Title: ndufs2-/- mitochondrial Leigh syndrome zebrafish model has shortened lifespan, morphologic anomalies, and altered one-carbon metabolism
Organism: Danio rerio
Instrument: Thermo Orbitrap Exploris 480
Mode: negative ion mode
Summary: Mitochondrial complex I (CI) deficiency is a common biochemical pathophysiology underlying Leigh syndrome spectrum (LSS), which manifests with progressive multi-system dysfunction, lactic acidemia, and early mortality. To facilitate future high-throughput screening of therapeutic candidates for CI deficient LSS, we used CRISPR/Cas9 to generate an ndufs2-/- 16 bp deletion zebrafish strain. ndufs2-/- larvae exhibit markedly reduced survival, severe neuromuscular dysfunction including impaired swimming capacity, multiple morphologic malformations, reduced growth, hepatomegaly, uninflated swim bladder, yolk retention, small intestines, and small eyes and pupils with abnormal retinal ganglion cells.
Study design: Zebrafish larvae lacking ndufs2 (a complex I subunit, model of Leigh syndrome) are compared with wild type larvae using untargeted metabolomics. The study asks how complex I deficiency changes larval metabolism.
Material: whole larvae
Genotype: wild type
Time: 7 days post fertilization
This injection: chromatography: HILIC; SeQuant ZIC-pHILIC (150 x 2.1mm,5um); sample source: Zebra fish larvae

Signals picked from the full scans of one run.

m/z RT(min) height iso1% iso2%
663.156 8.41 7.8e5 19 -
670.168 8.41 5.0e5 21 -
304.079 8.41 3.6e5 - -
115.015 8.41 3.1e5 - -
416.027 8.41 2.9e5 - -
225.062 8.41 2.8e5 - -
379.136 8.41 2.5e5 - -
275.089 8.41 2.4e5 - -
345.040 8.41 2.2e5 - -
257.051 8.41 2.1e5 - -
112.988 8.41 1.9e5 - -
530.107 8.41 1.6e5 - -
158.021 8.41 1.4e5 - -
250.040 8.41 1.4e5 - -
389.058 8.41 1.4e5 - -
231.052 8.41 1.4e5 - -
975.209 8.41 1.2e5 - -
854.873 8.44 2.0e6 99 -
173.046 8.44 1.7e6 - -
164.012 8.44 7.4e5 11 -
282.066 8.44 6.2e5 - -
324.077 8.44 5.7e5 - -
259.058 8.44 5.6e5 - -
449.094 8.44 4.5e5 - -
188.963 8.44 4.3e5 - -
599.094 8.44 4.1e5 - -
569.580 8.44 4.1e5 82 -
217.036 8.44 2.9e5 - -
761.147 8.44 2.4e5 - -
287.040 8.44 2.2e5 - -
207.034 8.44 2.2e5 - -
471.075 8.44 2.0e5 - -
569.104 8.44 1.8e5 - -
218.067 8.44 1.7e5 - -
512.097 8.44 1.7e5 - -
323.029 8.44 1.7e5 - -
309.022 8.44 1.5e5 - -
215.068 8.44 1.4e5 - -
294.994 8.44 1.3e5 - -
266.005 8.44 1.3e5 - -
